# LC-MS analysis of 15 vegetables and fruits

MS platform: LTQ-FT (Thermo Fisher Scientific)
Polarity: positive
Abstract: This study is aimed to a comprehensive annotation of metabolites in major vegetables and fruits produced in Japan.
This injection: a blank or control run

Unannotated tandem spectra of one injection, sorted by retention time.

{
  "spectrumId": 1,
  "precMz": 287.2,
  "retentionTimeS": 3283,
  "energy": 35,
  "mass_to_charge": [91.0, 110.7, 124.9, 133.0, 148.9, 161.1, 162.9, 164.9, 173.3, 174.9, 189.0, 198.9, 203.3, 213.3, 225.0, 227.1, 229.1, 230.9, 237.2, 241.0, 245.0, 246.0, 251.1, 255.2, 259.0, 269.1, 270.1, 286.9],
  "intensity": [4, 3, 5, 3, 8, 5, 9, 3, 4, 3, 5, 6, 4, 9, 7, 3, 6, 7, 4, 4, 9, 11, 9, 6, 3, 100, 3, 4]
}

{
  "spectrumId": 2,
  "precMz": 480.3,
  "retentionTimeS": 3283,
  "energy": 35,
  "mass_to_charge": [158.8, 165.1, 182.0, 254.2, 265.1, 283.1, 284.5, 292.8, 305.0, 312.2, 316.1, 323.3, 336.1, 380.2, 394.0, 395.1, 417.0, 419.0, 435.0, 435.9, 436.9, 439.0, 443.9, 445.1, 450.2, 460.2, 462.5, 463.4],
  "intensity": [7, 20, 6, 11, 15, 13, 15, 20, 13, 16, 19, 18, 8, 11, 8, 10, 22, 42, 20, 20, 20, 13, 13, 5, 12, 9, 100, 25]
}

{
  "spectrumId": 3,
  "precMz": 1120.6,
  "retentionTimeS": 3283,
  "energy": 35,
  "mass_to_charge": [322.0, 554.2, 555.0, 666.1, 666.8, 766.2, 778.0, 804.4, 810.5, 835.4, 877.9, 890.0, 919.6, 939.8, 989.8, 990.4, 1082.1],
  "intensity": [8, 32, 23, 14, 18, 9, 61, 7, 7, 22, 27, 25, 12, 21, 100, 27, 7]
}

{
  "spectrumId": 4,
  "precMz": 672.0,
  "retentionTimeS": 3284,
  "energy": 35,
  "mass_to_charge": [213.1, 258.2, 307.1, 309.3, 323.2, 359.0, 385.3, 399.5, 405.0, 415.2, 417.1, 455.0, 515.0, 553.3, 557.8, 581.5, 590.5, 620.2, 625.7, 627.5, 633.9, 643.2, 648.9, 652.1, 653.3, 654.4, 655.5, 663.0],
  "intensity": [9, 19, 8, 31, 12, 16, 34, 20, 14, 41, 28, 15, 43, 23, 44, 14, 50, 22, 55, 10, 18, 35, 52, 24, 58, 11, 100, 90]
}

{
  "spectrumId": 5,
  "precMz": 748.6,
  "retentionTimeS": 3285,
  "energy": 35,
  "mass_to_charge": [517.4, 534.4, 558.1, 565.7, 627.8, 654.4, 702.8, 708.1, 730.3, 731.0, 731.6, 733.0],
  "intensity": [10, 16, 25, 28, 11, 33, 27, 56, 59, 34, 100, 18]
}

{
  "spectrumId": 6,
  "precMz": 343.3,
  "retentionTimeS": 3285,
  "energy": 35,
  "mass_to_charge": [301.9, 307.2, 325.3],
  "intensity": [4, 4, 100]
}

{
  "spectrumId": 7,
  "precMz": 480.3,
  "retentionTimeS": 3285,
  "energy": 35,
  "mass_to_charge": [155.1, 219.2, 222.0, 229.1, 253.0, 276.3, 285.1, 295.1, 302.5, 315.0, 336.6, 344.0, 356.8, 379.1, 408.5, 425.3, 433.9, 435.4, 438.9, 439.5, 442.9, 445.0, 462.6, 463.3],
  "intensity": [10, 5, 8, 4, 5, 9, 8, 6, 33, 8, 13, 26, 4, 10, 19, 9, 13, 22, 39, 10, 9, 35, 83, 100]
}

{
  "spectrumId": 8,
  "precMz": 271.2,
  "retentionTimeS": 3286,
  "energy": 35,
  "mass_to_charge": [94.9, 104.9, 108.9, 120.9, 122.9, 135.0, 147.0, 149.1, 151.1, 155.0, 161.1, 168.9, 173.1, 187.3, 189.1, 197.1, 211.1, 215.1, 225.0, 227.0, 228.2, 229.2, 230.2, 235.2, 239.0, 253.1, 254.1, 271.0],
  "intensity": [3, 4, 4, 3, 4, 3, 16, 4, 3, 4, 4, 3, 4, 3, 5, 3, 12, 4, 4, 3, 4, 14, 6, 3, 8, 100, 6, 15]
}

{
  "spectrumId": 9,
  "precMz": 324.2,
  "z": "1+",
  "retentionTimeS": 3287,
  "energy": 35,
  "mass_to_charge": [212.1, 268.1, 306.1],
  "intensity": [3, 100, 1]
}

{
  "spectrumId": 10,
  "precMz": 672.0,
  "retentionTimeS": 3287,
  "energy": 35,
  "mass_to_charge": [223.2, 274.9, 327.5, 333.2, 336.6, 361.2, 366.8, 370.2, 389.6, 397.5, 405.2, 455.2, 474.9, 513.1, 553.0, 555.0, 567.5, 591.9, 597.3, 611.2, 613.9, 625.4, 626.2, 630.8, 634.5, 653.4, 654.1, 655.4],
  "intensity": [27, 33, 30, 9, 26, 11, 24, 24, 32, 19, 19, 24, 19, 100, 93, 31, 60, 19, 39, 15, 47, 56, 21, 17, 36, 58, 56, 16]
}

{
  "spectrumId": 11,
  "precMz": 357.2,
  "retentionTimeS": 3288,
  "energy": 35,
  "mass_to_charge": [121.1, 125.0, 132.7, 161.1, 168.9, 175.2, 202.5, 213.1, 217.1, 225.1, 236.0, 238.8, 245.3, 254.2, 255.0, 263.1, 269.1, 285.4, 297.0, 304.4, 311.2, 316.0, 321.2, 329.2, 334.1, 336.4, 339.3, 340.2],
  "intensity": [1, 2, 1, 2, 2, 1, 2, 4, 1, 2, 1, 3, 5, 1, 2, 4, 2, 2, 1, 1, 2, 19, 10, 3, 1, 1, 100, 3]
}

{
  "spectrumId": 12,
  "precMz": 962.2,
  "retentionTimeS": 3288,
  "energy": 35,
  "mass_to_charge": [309.4, 787.4, 862.4],
  "intensity": [100, 23, 33]
}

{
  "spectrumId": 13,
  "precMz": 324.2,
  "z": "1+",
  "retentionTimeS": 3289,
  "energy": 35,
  "mass_to_charge": [212.1, 268.1, 306.3],
  "intensity": [3, 100, 1]
}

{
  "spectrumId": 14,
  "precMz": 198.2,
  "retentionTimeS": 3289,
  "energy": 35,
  "mass_to_charge": [66.8, 68.9, 70.9, 71.8, 78.8, 80.9, 82.8, 84.9, 85.9, 92.8, 94.9, 95.9, 96.9, 99.9, 107.0, 108.9, 111.0, 114.0, 121.0, 124.0, 125.0, 128.1, 134.9, 139.2, 142.1, 156.0, 163.1, 180.1],
  "intensity": [12, 40, 14, 20, 21, 45, 100, 8, 20, 43, 45, 10, 94, 34, 50, 8, 33, 19, 50, 8, 17, 20, 9, 11, 11, 11, 15, 22]
}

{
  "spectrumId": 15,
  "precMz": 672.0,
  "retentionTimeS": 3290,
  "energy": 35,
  "mass_to_charge": [221.2, 308.8, 336.9, 351.4, 397.3, 425.5, 450.4, 452.3, 469.3, 473.2, 509.5, 531.4, 567.4, 571.3, 607.0, 613.4, 614.4, 626.9, 627.5, 629.1, 631.1, 633.7, 643.4, 644.1, 652.6, 653.4, 655.4, 661.6],
  "intensity": [17, 21, 41, 20, 72, 19, 100, 43, 16, 40, 28, 26, 43, 18, 27, 25, 29, 52, 32, 30, 18, 17, 21, 37, 56, 61, 29, 37]
}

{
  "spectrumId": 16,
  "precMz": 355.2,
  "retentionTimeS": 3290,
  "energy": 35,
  "mass_to_charge": [147.0, 179.1, 183.0, 201.0, 211.0, 239.2, 243.1, 253.3, 261.3, 282.4, 283.2, 285.1, 294.0, 295.1, 301.0, 309.4, 310.3, 311.2, 312.0, 313.7, 314.4, 319.2, 327.2, 331.6, 333.4, 335.5, 337.2, 338.3],
  "intensity": [1, 2, 3, 2, 4, 3, 2, 3, 2, 2, 3, 2, 2, 3, 4, 11, 2, 2, 2, 82, 3, 11, 11, 13, 2, 2, 100, 9]
}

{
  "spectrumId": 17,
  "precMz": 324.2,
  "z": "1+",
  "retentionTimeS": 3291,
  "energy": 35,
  "mass_to_charge": [212.1, 268.1, 306.0],
  "intensity": [3, 100, 1]
}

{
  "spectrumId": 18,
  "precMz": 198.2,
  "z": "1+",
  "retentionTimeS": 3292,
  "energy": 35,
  "mass_to_charge": [66.8, 68.8, 71.9, 78.9, 80.8, 82.8, 84.8, 85.9, 92.9, 95.0, 96.2, 97.0, 99.9, 107.0, 108.9, 111.0, 114.0, 120.9, 125.0, 128.1, 135.0, 138.1, 138.9, 142.1, 156.1, 163.0, 180.1, 181.1],
  "intensity": [21, 61, 21, 25, 46, 94, 9, 20, 47, 52, 8, 100, 26, 57, 12, 44, 43, 58, 20, 28, 12, 8, 8, 12, 11, 14, 25, 11]
}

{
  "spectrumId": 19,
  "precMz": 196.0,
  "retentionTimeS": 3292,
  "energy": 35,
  "mass_to_charge": [68.9, 80.9, 83.9, 89.7, 94.9, 98.1, 111.2, 113.0, 121.9, 125.1, 132.9, 134.0, 135.1, 138.1, 138.9, 139.9, 149.0, 151.9, 154.8, 161.1, 165.1, 168.0, 173.0, 175.4, 178.0, 179.0, 184.2, 187.4],
  "intensity": [1, 6, 5, 1, 3, 3, 1, 2, 4, 2, 5, 5, 2, 20, 33, 1, 2, 19, 100, 6, 2, 2, 4, 27, 25, 4, 10, 2]
}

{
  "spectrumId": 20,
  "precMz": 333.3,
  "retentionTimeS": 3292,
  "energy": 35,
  "mass_to_charge": [117.0, 140.8, 151.0, 154.8, 164.7, 175.0, 176.9, 193.0, 198.7, 227.1, 241.1, 255.9, 256.9, 270.4, 273.2, 275.3, 277.0, 287.1, 292.0, 297.1, 302.1, 304.4, 305.5, 314.5, 315.1, 316.0, 324.1, 333.4],
  "intensity": [43, 24, 14, 8, 12, 9, 7, 98, 21, 14, 7, 16, 42, 7, 11, 8, 8, 100, 16, 11, 7, 10, 9, 9, 67, 18, 8, 10]
}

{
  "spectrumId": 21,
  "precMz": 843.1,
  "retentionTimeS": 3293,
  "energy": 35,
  "mass_to_charge": [564.6, 756.2, 784.0, 796.8, 799.9, 805.0, 819.7, 822.7, 824.6],
  "intensity": [17, 24, 100, 33, 32, 20, 63, 11, 37]
}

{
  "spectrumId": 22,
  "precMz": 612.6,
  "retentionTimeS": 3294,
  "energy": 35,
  "mass_to_charge": [238.1, 253.2, 264.9, 305.4, 307.6, 308.6, 333.9, 349.3, 366.8, 426.5, 442.1, 461.4, 466.3, 484.3, 501.0, 525.5, 539.0, 555.3, 558.0, 566.1, 567.8, 580.5, 595.0, 596.8],
  "intensity": [9, 6, 15, 67, 4, 10, 7, 8, 6, 11, 10, 11, 7, 7, 9, 6, 12, 11, 44, 6, 5, 21, 100, 20]
}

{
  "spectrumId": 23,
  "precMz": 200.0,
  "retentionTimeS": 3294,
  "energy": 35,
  "mass_to_charge": [66.9, 69.0, 69.9, 79.9, 81.9, 82.9, 84.0, 94.0, 96.3, 96.9, 97.9, 100.0, 100.8, 106.9, 108.1, 111.0, 112.0, 120.9, 136.0, 158.8, 163.8, 176.6, 181.5, 182.1, 183.0],
  "intensity": [2, 1, 3, 2, 2, 1, 2, 2, 3, 3, 3, 2, 1, 2, 1, 2, 2, 2, 1, 100, 2, 2, 2, 3, 1]
}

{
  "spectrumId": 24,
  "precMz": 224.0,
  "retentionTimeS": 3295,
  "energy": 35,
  "mass_to_charge": [153.0, 182.9, 195.8, 200.7, 205.9, 207.1, 208.1],
  "intensity": [1, 100, 2, 7, 4, 14, 7]
}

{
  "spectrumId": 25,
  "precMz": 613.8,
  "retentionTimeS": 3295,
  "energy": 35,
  "mass_to_charge": [220.8, 265.2, 295.3, 299.1, 305.5, 306.4, 307.4, 308.2, 349.4, 366.1, 371.5, 376.4, 415.3, 455.2, 473.3, 478.1, 509.5, 517.3, 521.2, 531.5, 563.0, 567.3, 568.1, 571.9, 582.8, 595.1, 596.1, 611.0],
  "intensity": [16, 22, 19, 11, 65, 21, 35, 9, 72, 32, 11, 22, 30, 43, 30, 10, 11, 13, 13, 26, 11, 45, 13, 12, 9, 100, 38, 13]
}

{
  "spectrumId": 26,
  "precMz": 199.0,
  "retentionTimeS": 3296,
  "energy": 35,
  "mass_to_charge": [68.9, 70.8, 71.9, 78.8, 80.9, 81.9, 82.9, 83.9, 85.9, 92.9, 94.9, 96.9, 97.8, 100.0, 107.0, 109.0, 110.9, 114.0, 121.0, 124.9, 128.0, 135.0, 139.0, 157.9, 163.1, 171.0, 180.3, 181.1],
  "intensity": [31, 17, 12, 15, 41, 13, 92, 17, 22, 26, 45, 76, 14, 23, 47, 11, 40, 43, 44, 15, 11, 17, 11, 100, 17, 11, 18, 52]
}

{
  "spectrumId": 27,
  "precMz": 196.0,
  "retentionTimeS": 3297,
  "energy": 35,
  "mass_to_charge": [89.7, 90.9, 95.0, 111.1, 118.9, 120.7, 125.9, 133.0, 134.0, 137.2, 137.9, 139.0, 149.9, 151.9, 153.1, 154.9, 161.1, 168.1, 172.9, 175.4, 176.4, 178.2, 179.1, 183.9, 184.5, 186.6, 187.2, 195.9],
  "intensity": [3, 2, 2, 2, 2, 1, 2, 4, 3, 2, 6, 34, 3, 3, 2, 100, 7, 5, 3, 11, 2, 13, 3, 11, 3, 5, 13, 2]
}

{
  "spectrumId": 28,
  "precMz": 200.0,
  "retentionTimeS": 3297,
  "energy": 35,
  "mass_to_charge": [67.0, 68.9, 69.8, 80.9, 82.0, 83.0, 83.9, 86.8, 93.0, 93.9, 95.0, 96.0, 97.0, 98.0, 108.1, 111.0, 112.0, 121.0, 122.0, 156.0, 157.1, 158.9, 176.9, 181.3, 181.9],
  "intensity": [2, 1, 2, 2, 1, 2, 4, 1, 1, 1, 2, 3, 2, 4, 1, 2, 3, 1, 2, 1, 2, 100, 1, 1, 5]
}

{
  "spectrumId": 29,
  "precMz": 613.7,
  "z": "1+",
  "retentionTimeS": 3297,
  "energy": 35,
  "mass_to_charge": [177.0, 209.2, 219.2, 265.2, 269.4, 282.9, 303.3, 305.4, 307.5, 309.5, 349.0, 357.8, 411.4, 455.1, 467.1, 473.5, 495.3, 522.4, 525.3, 533.8, 567.4, 568.2, 578.1, 590.4, 593.2, 595.3, 596.0, 613.3],
  "intensity": [11, 28, 13, 18, 19, 9, 11, 45, 83, 35, 14, 14, 14, 46, 24, 25, 10, 21, 19, 18, 13, 18, 97, 17, 15, 100, 41, 18]
}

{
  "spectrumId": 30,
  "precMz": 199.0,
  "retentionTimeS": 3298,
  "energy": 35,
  "mass_to_charge": [66.9, 68.9, 70.9, 71.8, 78.9, 80.8, 82.9, 83.9, 85.8, 92.9, 94.9, 96.9, 97.9, 99.1, 100.0, 106.9, 111.0, 114.0, 121.0, 123.0, 124.9, 128.0, 135.0, 142.1, 157.9, 163.1, 180.1, 181.0],
  "intensity": [15, 40, 15, 25, 22, 69, 100, 13, 22, 45, 55, 82, 15, 13, 31, 69, 69, 38, 63, 13, 20, 17, 25, 14, 71, 26, 20, 67]
}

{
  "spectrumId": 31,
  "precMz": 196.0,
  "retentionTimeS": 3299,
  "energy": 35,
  "mass_to_charge": [86.0, 89.9, 95.2, 97.0, 98.0, 112.3, 123.2, 132.9, 134.1, 135.9, 138.0, 139.0, 139.9, 149.2, 150.0, 151.9, 154.8, 159.9, 161.2, 166.1, 168.2, 175.3, 178.1, 178.9, 184.3],
  "intensity": [3, 2, 1, 2, 2, 1, 4, 9, 1, 2, 16, 27, 4, 1, 3, 5, 100, 1, 7, 3, 4, 17, 28, 3, 5]
}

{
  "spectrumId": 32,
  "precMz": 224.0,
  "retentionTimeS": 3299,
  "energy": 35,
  "mass_to_charge": [164.9, 178.0, 182.9, 196.1, 200.3, 200.9, 205.9, 207.0, 208.0, 209.3],
  "intensity": [1, 2, 100, 2, 2, 4, 7, 8, 10, 3]
}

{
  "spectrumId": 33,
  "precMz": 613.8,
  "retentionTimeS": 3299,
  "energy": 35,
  "mass_to_charge": [219.3, 221.0, 281.1, 306.3, 307.2, 317.4, 349.3, 353.2, 366.9, 371.3, 397.0, 415.2, 455.1, 473.0, 481.1, 517.0, 560.1, 561.4, 570.5, 571.3, 586.8, 590.3, 594.6, 595.4, 596.1, 597.0, 602.4, 606.0],
  "intensity": [42, 15, 39, 38, 69, 15, 78, 35, 20, 20, 16, 23, 44, 22, 17, 25, 16, 21, 33, 53, 25, 45, 33, 53, 100, 24, 55, 44]
}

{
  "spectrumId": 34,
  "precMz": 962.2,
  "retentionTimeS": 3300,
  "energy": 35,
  "mass_to_charge": [887.2, 918.9, 944.4, 962.2],
  "intensity": [56, 83, 100, 35]
}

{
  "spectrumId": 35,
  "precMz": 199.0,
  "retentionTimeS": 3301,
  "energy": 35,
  "mass_to_charge": [66.9, 68.9, 70.9, 71.9, 78.8, 80.9, 82.9, 83.9, 85.8, 92.9, 94.9, 96.9, 99.9, 107.0, 109.0, 109.9, 110.9, 114.0, 121.0, 125.0, 128.0, 135.0, 139.1, 157.2, 158.0, 163.1, 179.9, 181.0],
  "intensity": [14, 42, 23, 22, 33, 56, 95, 22, 21, 47, 47, 100, 45, 59, 14, 13, 44, 35, 46, 23, 21, 17, 18, 20, 94, 18, 14, 63]
}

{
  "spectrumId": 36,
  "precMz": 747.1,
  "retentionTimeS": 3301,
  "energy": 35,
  "mass_to_charge": [499.2, 511.6, 531.1, 584.1, 586.8, 588.3, 617.2, 630.0, 634.2, 642.5, 657.7, 662.2, 666.5, 676.1, 701.0, 710.7, 711.6, 728.0, 728.8, 729.5, 730.8, 746.8],
  "intensity": [59, 14, 27, 44, 43, 36, 19, 61, 13, 27, 12, 22, 17, 50, 16, 36, 26, 100, 19, 27, 29, 65]
}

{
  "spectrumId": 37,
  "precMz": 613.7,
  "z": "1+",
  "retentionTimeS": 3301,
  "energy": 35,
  "mass_to_charge": [219.2, 220.8, 261.2, 281.3, 305.3, 306.4, 307.4, 308.5, 333.1, 349.4, 353.2, 373.7, 395.2, 415.3, 427.7, 451.1, 455.1, 493.6, 505.2, 536.7, 557.3, 559.8, 567.9, 570.0, 585.8, 594.2, 596.0, 613.8],
  "intensity": [9, 13, 13, 42, 9, 16, 69, 38, 9, 100, 30, 13, 18, 8, 8, 11, 42, 20, 22, 46, 7, 17, 45, 13, 34, 15, 52, 25]
}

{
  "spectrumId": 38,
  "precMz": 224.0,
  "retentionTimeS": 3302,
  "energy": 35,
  "mass_to_charge": [164.9, 178.9, 180.1, 182.9, 196.2, 200.8, 204.9, 206.2, 207.1, 208.1, 209.0, 210.0],
  "intensity": [1, 1, 1, 100, 2, 6, 2, 4, 7, 7, 1, 1]
}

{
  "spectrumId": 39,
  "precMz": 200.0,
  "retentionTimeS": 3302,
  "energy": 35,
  "mass_to_charge": [68.8, 69.9, 80.8, 82.8, 83.9, 84.8, 87.9, 92.9, 95.0, 96.0, 96.9, 98.0, 106.8, 107.9, 109.9, 110.9, 114.1, 120.9, 122.0, 124.1, 129.1, 142.1, 156.9, 158.8, 163.7, 181.0, 182.0, 183.0],
  "intensity": [2, 1, 2, 3, 2, 1, 1, 1, 2, 2, 4, 5, 2, 3, 1, 2, 1, 1, 3, 1, 1, 2, 1, 100, 2, 1, 6, 1]
}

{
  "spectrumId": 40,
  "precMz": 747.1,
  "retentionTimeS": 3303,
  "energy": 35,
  "mass_to_charge": [227.2, 261.1, 354.1, 365.1, 371.3, 423.1, 428.3, 432.2, 455.4, 507.1, 513.2, 528.9, 586.0, 606.2, 621.3, 633.5, 657.5, 680.1, 705.7, 719.1, 728.5, 729.8],
  "intensity": [7, 11, 5, 8, 6, 17, 17, 34, 25, 6, 10, 7, 16, 18, 17, 27, 18, 53, 21, 16, 100, 33]
}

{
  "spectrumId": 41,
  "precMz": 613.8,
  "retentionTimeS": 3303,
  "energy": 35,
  "mass_to_charge": [175.0, 177.0, 221.1, 266.9, 282.5, 305.4, 307.4, 308.2, 321.4, 349.1, 353.1, 357.0, 397.2, 415.2, 465.8, 473.5, 481.5, 493.3, 534.8, 541.0, 567.5, 569.8, 572.5, 577.2, 578.4, 586.0, 595.1, 596.1],
  "intensity": [11, 15, 42, 17, 9, 25, 100, 31, 27, 31, 26, 19, 10, 41, 10, 21, 12, 58, 8, 19, 18, 15, 18, 10, 75, 10, 36, 31]
}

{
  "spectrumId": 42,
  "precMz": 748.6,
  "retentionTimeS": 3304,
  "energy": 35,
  "mass_to_charge": [550.1, 687.4, 697.7, 702.5, 703.6, 726.0, 729.0, 731.0, 748.7],
  "intensity": [29, 31, 32, 59, 18, 29, 12, 100, 73]
}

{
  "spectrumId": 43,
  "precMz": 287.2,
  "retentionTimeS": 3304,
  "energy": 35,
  "mass_to_charge": [111.1, 122.9, 124.8, 133.0, 145.1, 148.9, 157.2, 161.1, 163.0, 174.9, 177.1, 193.3, 199.1, 203.1, 215.0, 222.9, 224.9, 227.2, 230.9, 241.1, 243.2, 244.9, 245.9, 250.8, 255.1, 269.2, 270.1, 286.9],
  "intensity": [5, 3, 6, 4, 4, 6, 3, 3, 6, 6, 6, 4, 7, 5, 5, 6, 7, 4, 6, 7, 4, 8, 7, 7, 12, 100, 6, 4]
}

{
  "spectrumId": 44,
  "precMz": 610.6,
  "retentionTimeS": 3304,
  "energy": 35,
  "mass_to_charge": [266.5, 268.2, 295.0, 305.4, 313.1, 315.9, 354.8, 369.7, 370.8, 383.3, 441.1, 466.2, 471.2, 489.3, 490.2, 495.5, 505.4, 516.0, 539.1, 549.2, 552.4, 561.5, 566.1, 566.7, 575.1, 593.1, 598.4, 610.9],
  "intensity": [15, 7, 9, 22, 26, 15, 12, 22, 8, 23, 45, 7, 22, 14, 21, 16, 38, 42, 10, 16, 21, 26, 44, 23, 18, 100, 65, 76]
}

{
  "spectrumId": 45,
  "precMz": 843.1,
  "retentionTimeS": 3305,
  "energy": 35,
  "mass_to_charge": [414.1, 670.5, 683.8, 767.3, 796.9, 798.5, 801.5, 814.8, 824.7, 826.1],
  "intensity": [29, 75, 18, 28, 47, 77, 20, 39, 100, 28]
}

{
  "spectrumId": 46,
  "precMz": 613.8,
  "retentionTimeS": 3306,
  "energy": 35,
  "mass_to_charge": [255.0, 264.9, 305.5, 307.3, 318.3, 327.4, 349.6, 353.2, 367.9, 371.2, 415.3, 466.8, 473.2, 493.3, 540.8, 542.5, 543.7, 556.2, 566.7, 567.6, 572.8, 575.8, 590.8, 595.3, 596.3, 597.5, 599.8, 605.9],
  "intensity": [40, 13, 36, 11, 21, 11, 10, 16, 11, 22, 17, 100, 16, 20, 24, 13, 24, 15, 23, 11, 51, 10, 67, 72, 59, 10, 23, 23]
}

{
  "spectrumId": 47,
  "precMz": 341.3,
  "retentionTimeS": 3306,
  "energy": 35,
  "mass_to_charge": [121.1, 135.0, 137.0, 142.8, 146.7, 161.1, 173.0, 175.1, 189.0, 209.0, 211.1, 221.3, 229.1, 245.1, 247.3, 265.4, 271.9, 281.2, 283.1, 295.3, 299.4, 300.2, 303.0, 305.1, 323.3, 324.1, 329.9, 341.4],
  "intensity": [4, 4, 2, 3, 2, 2, 2, 3, 4, 5, 2, 2, 2, 3, 6, 2, 2, 4, 5, 2, 3, 4, 2, 4, 100, 2, 4, 2]
}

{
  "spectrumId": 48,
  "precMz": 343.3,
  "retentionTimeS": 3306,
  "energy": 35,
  "mass_to_charge": [283.3, 301.9, 307.3, 325.2, 326.3],
  "intensity": [2, 1, 3, 100, 2]
}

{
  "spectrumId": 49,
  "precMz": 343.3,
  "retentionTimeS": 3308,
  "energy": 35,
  "mass_to_charge": [109.0, 136.9, 211.1, 247.2, 269.1, 294.7, 298.4, 301.1, 302.0, 307.2, 315.0, 319.8, 325.2],
  "intensity": [1, 1, 1, 2, 1, 1, 2, 2, 3, 2, 2, 1, 100]
}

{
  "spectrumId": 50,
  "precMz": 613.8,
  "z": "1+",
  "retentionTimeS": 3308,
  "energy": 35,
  "mass_to_charge": [237.9, 293.0, 306.1, 307.4, 308.2, 309.5, 321.5, 349.2, 384.4, 397.2, 415.6, 445.5, 455.3, 473.1, 494.4, 509.6, 533.9, 541.8, 551.1, 553.9, 566.5, 567.5, 577.1, 585.4, 592.9, 595.4, 596.5, 597.2],
  "intensity": [16, 11, 8, 100, 12, 16, 20, 8, 26, 19, 38, 7, 56, 7, 7, 19, 6, 39, 9, 30, 25, 34, 6, 15, 12, 63, 22, 22]
}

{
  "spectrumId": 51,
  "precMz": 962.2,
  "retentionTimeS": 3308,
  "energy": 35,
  "mass_to_charge": [647.5, 782.9, 864.0, 875.7, 916.1, 918.8],
  "intensity": [59, 100, 82, 67, 40, 24]
}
